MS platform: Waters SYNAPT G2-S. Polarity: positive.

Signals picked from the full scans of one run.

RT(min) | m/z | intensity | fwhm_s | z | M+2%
1.66 | 527.885 | 1.1e3 | 4 | 1 | -
1.68 | 140.000 | 1.1e3 | 15 | - | -
1.71 | 548.908 | 1.2e3 | 3 | - | -
1.77 | 170.126 | 1.1e3 | 20 | - | -
1.78 | 1054.274 | 2.5e3 | 15 | - | -
1.78 | 1131.291 | 1.8e3 | 9 | - | -
1.79 | 531.879 | 1.7e3 | 4 | - | -
1.88 | 1128.296 | 2.3e3 | 5 | - | -
1.90 | 1132.289 | 1.3e3 | 4 | - | -
1.92 | 752.221 | 1.8e3 | 32 | - | -
1.94 | 1056.274 | 2.9e3 | 40 | - | -
1.95 | 1129.293 | 2.4e3 | 38 | - | -
1.95 | 835.223 | 2.4e3 | 14 | 1 | 20
1.95 | 1054.276 | 3.2e3 | 27 | - | -
1.98 | 760.205 | 5.6e3 | 148 | 1 | -
1.98 | 395.185 | 1.3e3 | 12 | 1 | -
1.98 | 832.223 | 6.4e3 | 132 | - | -
1.98 | 908.239 | 3.7e3 | 81 | - | -
1.98 | 1130.292 | 2.9e3 | 27 | - | -
1.98 | 1128.291 | 2.3e3 | 33 | - | -
1.98 | 258.274 | 1.4e3 | 31 | - | -
1.98 | 1132.298 | 1.1e3 | 4 | - | -
1.99 | 412.211 | 1.2e3 | 8 | - | -
2.09 | 1131.297 | 1.3e3 | 13 | - | -
2.14 | 514.524 | 2.6e4 | 17 | - | -
2.14 | 687.188 | 2.4e3 | 31 | 1 | -
2.14 | 1057.271 | 2.1e3 | 5 | - | -
2.14 | 836.222 | 1.3e3 | 17 | 1 | -
2.14 | 486.494 | 1.5e4 | 19 | - | -
2.14 | 684.189 | 9.8e3 | 156 | 1 | 57
2.14 | 758.206 | 9.6e3 | 160 | 1 | -
2.14 | 833.224 | 4.8e3 | 76 | - | -
2.14 | 834.222 | 4.7e3 | 46 | - | -
2.14 | 980.258 | 3.6e3 | 68 | - | -
2.14 | 982.256 | 3.4e3 | 82 | 1 | -
2.14 | 214.249 | 3.4e3 | 31 | 1 | -
2.15 | 909.240 | 2.1e3 | 34 | 1 | 34
2.15 | 570.585 | 1.9e3 | 6 | - | -
2.15 | 542.555 | 1.2e3 | 7 | 1 | -
2.15 | 230.244 | 1.1e3 | 13 | - | -
2.15 | 458.463 | 2.1e4 | 19 | 1 | -
2.15 | 515.528 | 1.0e4 | 17 | 1 | -
2.15 | 906.240 | 4.6e3 | 143 | - | -
2.15 | 611.173 | 4.3e3 | 148 | - | -
2.15 | 1055.276 | 3.3e3 | 21 | - | -
2.15 | 612.171 | 3.1e3 | 104 | - | -
2.15 | 242.280 | 1.8e3 | 25 | 1 | -
2.15 | 762.204 | 1.4e3 | 10 | - | -
2.15 | 1058.273 | 1.3e3 | 28 | - | -
2.15 | 355.063 | 1.1e3 | 26 | - | -
2.16 | 487.497 | 5.3e3 | 15 | - | -
2.16 | 907.241 | 4.6e3 | 128 | - | -
2.16 | 536.155 | 3.1e3 | 153 | - | -
2.16 | 112.894 | 2.3e3 | 56 | - | -
2.16 | 533.874 | 1.8e3 | 10 | - | -
2.17 | 460.469 | 1.4e3 | 14 | - | -
2.21 | 402.401 | 1.5e3 | 15 | 1 | -
2.22 | 550.617 | 2.2e3 | 71 | 1 | -
2.22 | 613.171 | 1.4e3 | 27 | - | -
2.30 | 326.372 | 3.1e3 | 24 | 1 | -
2.36 | 610.172 | 7.4e3 | 148 | - | -
2.36 | 335.334 | 1.4e3 | 8 | - | -
2.36 | 538.152 | 1.2e3 | 34 | - | -
2.37 | 360.356 | 1.4e5 | 28 | 1 | 3
2.37 | 268.295 | 2.5e3 | 23 | - | -
2.37 | 388.386 | 1.3e3 | 21 | - | -
2.37 | 163.039 | 1.1e3 | 7 | - | -
2.43 | 332.325 | 7.3e5 | 39 | 1 | 2
2.43 | 114.891 | 1.3e3 | 12 | - | -
2.45 | 240.264 | 1.0e4 | 41 | 1 | -
2.45 | 687.189 | 1.7e3 | 9 | - | -
2.45 | 212.233 | 1.7e3 | 25 | - | -
2.46 | 304.294 | 9.1e4 | 28 | 1 | 2
2.46 | 981.266 | 2.7e3 | 6 | - | -
2.59 | 284.326 | 7.7e3 | 30 | 1 | -
2.64 | 348.319 | 1.8e3 | 25 | 1 | -
2.64 | 412.211 | 1.1e3 | 11 | 1 | -
2.65 | 983.261 | 1.7e3 | 5 | - | -
2.80 | 294.248 | 1.7e3 | 12 | - | -
2.82 | 983.252 | 1.6e3 | 13 | 1 | 34
2.99 | 1057.272 | 1.6e3 | 13 | - | -
3.07 | 537.155 | 1.8e3 | 134 | - | -
3.08 | 182.078 | 1.1e3 | 83 | - | -
3.11 | 982.260 | 2.6e3 | 7 | - | -
3.12 | 761.205 | 2.3e3 | 98 | - | -
3.12 | 1130.292 | 1.9e3 | 14 | - | -
3.12 | 1056.275 | 2.2e3 | 41 | - | -
3.24 | 752.219 | 1.2e3 | 6 | - | -
3.32 | 836.221 | 1.2e3 | 50 | - | -
3.33 | 909.240 | 2.1e3 | 10 | - | -
3.33 | 1129.293 | 1.6e3 | 13 | 1 | -
3.33 | 538.153 | 1.2e3 | 86 | - | -
3.41 | 908.240 | 3.0e3 | 24 | - | -
3.51 | 1055.286 | 1.4e3 | 12 | - | -
3.54 | 1128.292 | 1.5e3 | 56 | 1 | -
3.55 | 983.256 | 2.1e3 | 22 | - | -
3.56 | 1057.285 | 1.2e3 | 6 | - | -
3.71 | 1130.299 | 1.5e3 | 4 | - | -
3.73 | 1128.301 | 1.3e3 | 6 | - | -
3.75 | 762.204 | 1.1e3 | 71 | 1 | -
3.76 | 346.125 | 1.1e3 | 9 | - | -
3.77 | 835.221 | 2.0e3 | 37 | - | -
3.88 | 1131.293 | 1.1e3 | 21 | - | -
3.88 | 242.278 | 1.1e3 | 11 | - | -
3.89 | 909.246 | 1.2e3 | 9 | - | -
3.93 | 751.220 | 2.2e3 | 10 | - | -
3.93 | 1056.275 | 2.1e3 | 16 | - | -
3.94 | 908.240 | 2.9e3 | 77 | - | -
4.22 | 149.024 | 2.4e3 | 175 | - | -
4.36 | 752.221 | 1.3e3 | 20 | - | -
4.40 | 1057.274 | 1.3e3 | 32 | - | -
4.45 | 1130.294 | 1.5e3 | 28 | - | -
4.61 | 258.274 | 1.3e3 | 43 | - | -
4.62 | 612.175 | 1.8e3 | 3 | - | -
4.62 | 762.204 | 1.1e3 | 9 | - | -
4.65 | 761.205 | 1.8e3 | 34 | - | -
4.65 | 909.239 | 1.3e3 | 24 | - | -
4.65 | 194.114 | 1.1e3 | 49 | 1 | -
4.72 | 947.266 | 1.1e3 | 4 | - | -
4.87 | 516.531 | 1.2e3 | 29 | - | -
4.88 | 752.221 | 1.1e3 | 30 | - | -
4.89 | 1130.294 | 1.2e3 | 17 | - | -
5.03 | 533.874 | 2.9e3 | 5 | 1 | 15
5.03 | 529.880 | 2.5e3 | 7 | 1 | -
5.03 | 546.906 | 1.2e3 | 7 | - | -
5.05 | 1055.281 | 1.3e3 | 2 | - | -
5.25 | 212.234 | 1.3e3 | 26 | - | -
5.42 | 906.241 | 2.3e3 | 24 | - | -
5.42 | 546.905 | 1.4e3 | 8 | - | -
5.46 | 1055.277 | 1.2e3 | 26 | - | -
5.46 | 533.873 | 4.2e3 | 7 | 1 | 11
5.46 | 529.879 | 2.9e3 | 6 | 1 | 41
5.55 | 241.267 | 1.1e3 | 28 | - | -
5.56 | 1054.284 | 1.3e3 | 3 | - | -
5.59 | 100.111 | 1.3e3 | 44 | - | -
5.67 | 183.191 | 5.7e3 | 72 | - | -
5.72 | 1054.276 | 2.1e3 | 22 | 1 | -
5.73 | 182.187 | 4.3e4 | 75 | - | -
5.76 | 983.257 | 1.8e3 | 96 | 1 | -
5.76 | 1128.294 | 1.2e3 | 14 | - | -
5.81 | 835.222 | 2.1e3 | 85 | - | -
5.81 | 1130.303 | 1.3e3 | 5 | - | -
5.90 | 908.240 | 3.2e3 | 105 | - | -
5.93 | 833.224 | 3.9e3 | 108 | - | -
5.96 | 980.258 | 3.2e3 | 69 | - | -
5.96 | 983.261 | 1.8e3 | 3 | - | -
5.97 | 1128.291 | 1.2e3 | 20 | - | -
5.97 | 760.205 | 3.1e3 | 23 | 1 | -
5.97 | 909.239 | 2.0e3 | 95 | - | -
5.97 | 686.188 | 1.9e3 | 70 | - | -
5.97 | 1130.291 | 1.6e3 | 11 | - | -
6.01 | 240.227 | 1.2e3 | 37 | - | -
6.01 | 832.223 | 5.2e3 | 100 | - | -
6.01 | 906.241 | 4.2e3 | 98 | 1 | -
6.01 | 834.222 | 3.3e3 | 102 | - | -
6.01 | 981.258 | 2.8e3 | 51 | - | -
6.01 | 1056.275 | 2.2e3 | 30 | - | -
6.01 | 1055.277 | 2.0e3 | 60 | - | -
6.01 | 1129.292 | 1.4e3 | 50 | - | -
6.02 | 982.257 | 2.9e3 | 59 | - | -
6.02 | 212.234 | 1.2e3 | 20 | - | -
6.14 | 1057.272 | 1.3e3 | 38 | - | -
6.19 | 409.191 | 1.3e3 | 17 | - | -
6.19 | 408.174 | 1.2e3 | 2 | - | -
6.22 | 981.272 | 1.4e3 | 4 | - | -
6.23 | 533.874 | 3.2e3 | 10 | - | -
6.23 | 531.879 | 1.3e3 | 4 | - | -
6.25 | 1130.284 | 1.3e3 | 8 | - | -
6.37 | 910.239 | 1.2e3 | 6 | 1 | -
6.49 | 533.874 | 3.8e3 | 23 | 1 | -
6.55 | 529.880 | 4.1e3 | 32 | 1 | 29
6.59 | 1057.276 | 1.1e3 | 17 | - | -
6.74 | 981.258 | 2.6e3 | 45 | - | -
6.76 | 761.199 | 1.2e3 | 11 | - | -
6.81 | 359.117 | 1.1e3 | 27 | - | -
6.85 | 186.055 | 1.8e3 | 57 | - | -
6.85 | 1130.299 | 1.2e3 | 6 | - | -
6.86 | 240.228 | 1.2e3 | 29 | - | -
6.86 | 152.068 | 1.3e3 | 44 | - | -
6.90 | 346.125 | 3.7e3 | 75 | - | -
6.91 | 1054.274 | 1.9e3 | 21 | - | -
6.91 | 140.000 | 1.4e3 | 55 | - | -
6.91 | 435.171 | 1.2e3 | 41 | - | -
7.02 | 256.960 | 1.1e3 | 20 | - | -
7.04 | 187.141 | 3.7e3 | 52 | 1 | -
7.04 | 487.500 | 1.2e3 | 9 | - | -
7.04 | 338.157 | 1.1e3 | 61 | - | -
7.04 | 98.974 | 7.8e3 | 69 | - | -
7.04 | 364.135 | 2.2e3 | 60 | - | -
7.04 | 128.069 | 1.1e3 | 45 | - | -
7.06 | 1055.278 | 1.6e3 | 29 | - | -
7.10 | 304.079 | 1.3e3 | 27 | - | -
7.12 | 324.142 | 2.0e3 | 56 | - | -
7.12 | 329.099 | 1.5e3 | 28 | - | -
7.12 | 337.136 | 5.0e3 | 64 | 1 | -
7.12 | 226.103 | 2.7e3 | 51 | 1 | -
7.12 | 199.104 | 2.6e3 | 42 | - | -
7.12 | 280.113 | 2.0e3 | 18 | 1 | -
7.12 | 139.048 | 1.6e3 | 15 | - | -
7.12 | 319.126 | 1.6e3 | 46 | - | -
